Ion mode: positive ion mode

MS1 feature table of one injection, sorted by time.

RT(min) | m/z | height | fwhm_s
17.47 | 657.570 | 3.2e1 | 4
17.47 | 421.305 | 2.4e1 | 3
17.47 | 544.446 | 2.2e1 | 5
17.48 | 603.519 | 4.9e1 | 4
17.48 | 611.568 | 4.7e1 | 6
17.48 | 534.463 | 4.7e1 | 21
17.48 | 442.286 | 2.0e1 | 4
17.49 | 692.635 | 7.0e1 | 9
17.49 | 680.644 | 5.9e1 | 5
17.49 | 441.267 | 4.7e1 | 5
17.49 | 716.647 | 4.5e1 | 4
17.49 | 561.479 | 3.6e1 | 5
17.49 | 683.608 | 3.5e1 | 5
17.49 | 496.454 | 3.3e1 | 13
17.49 | 215.125 | 3.3e1 | 5
17.49 | 533.447 | 2.7e1 | 5
17.50 | 617.532 | 5.6e1 | 11
17.50 | 229.138 | 3.6e1 | 5
17.50 | 679.647 | 3.3e1 | 4
17.50 | 653.509 | 3.0e1 | 4
17.50 | 653.636 | 2.7e1 | 5
17.50 | 568.531 | 7.4e1 | 13
17.50 | 678.620 | 7.2e1 | 4
17.50 | 674.611 | 7.1e1 | 6
17.50 | 421.312 | 2.7e1 | 6
17.51 | 638.611 | 6.9e1 | 8
17.51 | 637.597 | 6.1e1 | 15
17.51 | 665.610 | 4.4e1 | 3
17.51 | 512.486 | 4.3e1 | 9
17.51 | 549.482 | 4.2e1 | 9
17.51 | 510.465 | 3.6e1 | 7
17.51 | 625.606 | 2.9e1 | 8
17.51 | 547.457 | 2.8e1 | 5
17.51 | 146.982 | 2.6e1 | 15
17.51 | 511.471 | 2.3e1 | 2
17.51 | 559.342 | 1.7e1 | 4
17.52 | 610.585 | 8.3e1 | 10
17.52 | 642.547 | 5.6e1 | 10
17.52 | 645.546 | 5.0e1 | 5
17.52 | 129.992 | 4.5e1 | 5
17.52 | 586.495 | 4.3e1 | 8
17.52 | 587.481 | 3.8e1 | 8
17.52 | 698.605 | 3.7e1 | 7
17.52 | 482.430 | 2.2e1 | 2
17.53 | 646.568 | 7.5e1 | 13
17.53 | 616.533 | 7.2e1 | 4
17.53 | 688.605 | 5.4e1 | 5
17.53 | 574.488 | 4.8e1 | 10
17.53 | 535.452 | 4.3e1 | 6
17.53 | 413.252 | 4.2e1 | 6
17.53 | 546.470 | 3.1e1 | 5
17.53 | 961.498 | 2.8e1 | 4
17.53 | 712.614 | 2.8e1 | 9
17.53 | 545.444 | 2.4e1 | 5
17.53 | 673.839 | 1.5e1 | 5
17.54 | 660.583 | 8.4e1 | 4
17.54 | 664.611 | 7.9e1 | 21
17.54 | 607.549 | 7.6e1 | 8
17.54 | 576.507 | 7.6e1 | 16
17.54 | 593.530 | 6.6e1 | 17
17.54 | 631.536 | 5.3e1 | 7
17.54 | 649.586 | 5.0e1 | 3
17.54 | 670.574 | 4.5e1 | 12
17.54 | 273.160 | 4.3e1 | 3
17.54 | 523.460 | 3.4e1 | 2
17.54 | 1022.545 | 3.4e1 | 3
17.54 | 304.964 | 3.0e1 | 8
17.54 | 639.492 | 2.0e1 | 4
17.55 | 674.601 | 6.8e1 | 8
17.55 | 603.518 | 5.6e1 | 6
17.55 | 663.587 | 5.4e1 | 5
17.55 | 661.577 | 5.0e1 | 3
17.55 | 553.515 | 4.6e1 | 12
17.55 | 702.612 | 4.5e1 | 6
17.55 | 510.457 | 4.2e1 | 5
17.55 | 498.466 | 3.5e1 | 4
17.55 | 710.608 | 3.2e1 | 6
17.56 | 822.471 | 7.7e1 | 5
17.56 | 538.499 | 6.9e1 | 12
17.56 | 651.596 | 5.6e1 | 5
17.56 | 614.512 | 5.5e1 | 11
17.56 | 631.552 | 5.4e1 | 5
17.56 | 621.568 | 5.4e1 | 12
17.56 | 182.192 | 3.9e1 | 9
17.56 | 551.499 | 3.8e1 | 9
17.56 | 597.586 | 3.2e1 | 3
17.56 | 539.491 | 3.2e1 | 5
17.56 | 466.409 | 2.3e1 | 4
17.56 | 591.523 | 6.0e1 | 5
17.56 | 581.548 | 5.1e1 | 5
17.56 | 684.582 | 3.9e1 | 9
17.56 | 555.527 | 3.2e1 | 5
17.56 | 585.462 | 2.6e1 | 5
17.56 | 464.393 | 2.0e1 | 4
17.56 | 583.439 | 1.8e1 | 4
17.57 | 630.541 | 7.3e1 | 16
17.57 | 700.617 | 4.4e1 | 5
17.57 | 675.604 | 4.1e1 | 6
17.57 | 670.585 | 3.9e1 | 6
17.57 | 641.533 | 3.4e1 | 4
17.57 | 558.455 | 3.0e1 | 4
17.58 | 564.505 | 7.3e1 | 4
17.58 | 609.571 | 5.0e1 | 7
17.58 | 714.640 | 3.8e1 | 4
17.58 | 655.557 | 2.9e1 | 5
17.58 | 742.653 | 2.8e1 | 6
17.58 | 514.498 | 1.9e1 | 3
17.59 | 666.597 | 6.1e1 | 4
17.59 | 658.571 | 5.3e1 | 6
17.59 | 338.327 | 5.2e1 | 6
17.59 | 721.652 | 2.3e1 | 6
17.60 | 540.508 | 5.9e1 | 4
17.60 | 338.331 | 4.5e1 | 4
17.60 | 535.441 | 3.2e1 | 4
17.60 | 462.820 | 2.7e1 | 6
17.60 | 569.441 | 1.7e1 | 6
17.60 | 442.270 | 1.7e1 | 6
17.61 | 102.133 | 3.6e1 | 8
17.61 | 326.861 | 2.7e1 | 5
17.61 | 482.434 | 2.6e1 | 3
17.61 | 542.532 | 1.9e1 | 12
17.61 | 642.545 | 5.2e1 | 6
17.61 | 563.486 | 4.0e1 | 10
17.61 | 427.270 | 2.1e1 | 6
17.62 | 469.898 | 7.2e1 | 14
17.62 | 644.561 | 5.7e1 | 3
17.62 | 615.507 | 3.6e1 | 5
17.62 | 512.475 | 3.1e1 | 4
17.62 | 486.224 | 2.7e1 | 6
17.63 | 734.729 | 6.4e1 | 12
17.63 | 624.597 | 6.0e1 | 6
17.64 | 977.676 | 3.0e1 | 5
17.64 | 960.509 | 2.4e1 | 5
17.64 | 773.765 | 2.1e1 | 3
17.64 | 796.704 | 1.9e1 | 4
17.65 | 666.748 | 4.7e1 | 6
17.67 | 564.499 | 6.1e1 | 4
17.67 | 1178.656 | 5.1e1 | 8
17.67 | 1217.679 | 2.8e1 | 5
17.67 | 197.973 | 2.1e1 | 5
17.67 | 1378.512 | 1.6e1 | 5
17.67 | 605.861 | 6.4e1 | 7
17.67 | 938.688 | 5.1e1 | 5
17.67 | 1022.579 | 4.7e1 | 9
17.67 | 1013.747 | 3.8e1 | 10
17.67 | 526.503 | 3.7e1 | 4
17.67 | 1314.630 | 3.7e1 | 8
17.67 | 661.574 | 3.6e1 | 6
17.67 | 959.473 | 3.4e1 | 6
17.67 | 1081.707 | 3.4e1 | 4
17.67 | 861.392 | 2.5e1 | 8
17.67 | 940.727 | 2.3e1 | 5
17.67 | 215.126 | 2.3e1 | 7
17.67 | 546.470 | 2.1e1 | 3
17.68 | 802.727 | 6.6e1 | 12
17.68 | 688.602 | 5.8e1 | 8
17.68 | 809.796 | 5.8e1 | 11
17.68 | 1246.667 | 5.3e1 | 4
17.68 | 637.605 | 5.1e1 | 4
17.68 | 607.557 | 4.9e1 | 4
17.68 | 633.552 | 4.7e1 | 3
17.68 | 603.510 | 4.6e1 | 3
17.68 | 822.451 | 4.1e1 | 5
17.68 | 716.636 | 3.6e1 | 5
17.68 | 669.560 | 3.2e1 | 7
17.68 | 685.587 | 2.2e1 | 7
17.68 | 1043.736 | 1.8e1 | 4
17.69 | 1178.677 | 5.2e1 | 7
17.69 | 945.766 | 5.1e1 | 10
17.69 | 587.478 | 3.8e1 | 8
17.69 | 696.613 | 3.4e1 | 6
17.69 | 1149.703 | 3.3e1 | 5
17.69 | 1346.565 | 3.0e1 | 5
17.69 | 1285.638 | 2.3e1 | 6
17.69 | 1058.680 | 1.8e1 | 5
17.69 | 939.680 | 1.7e1 | 6
17.69 | 922.701 | 1.7e1 | 4
17.70 | 618.552 | 7.5e1 | 6
17.70 | 741.816 | 6.1e1 | 9
17.70 | 673.834 | 5.8e1 | 10
17.70 | 870.702 | 5.8e1 | 8
17.70 | 625.596 | 3.8e1 | 11
17.70 | 1075.677 | 1.9e1 | 6
17.70 | 1385.554 | 1.4e1 | 5
17.71 | 1042.702 | 7.7e1 | 3
17.71 | 582.558 | 5.6e1 | 4
17.71 | 654.554 | 5.5e1 | 4
17.71 | 628.536 | 4.0e1 | 7
17.71 | 728.647 | 3.5e1 | 4
17.71 | 1278.579 | 2.9e1 | 10
17.71 | 803.734 | 2.6e1 | 4
17.71 | 326.866 | 2.3e1 | 9
17.71 | 1414.559 | 2.1e1 | 7
17.72 | 568.527 | 6.5e1 | 10
17.72 | 562.492 | 5.3e1 | 8
17.72 | 577.494 | 4.8e1 | 5
17.72 | 663.604 | 4.7e1 | 5
17.72 | 726.613 | 2.8e1 | 7
17.72 | 623.479 | 2.3e1 | 5
17.72 | 1550.522 | 2.1e1 | 4
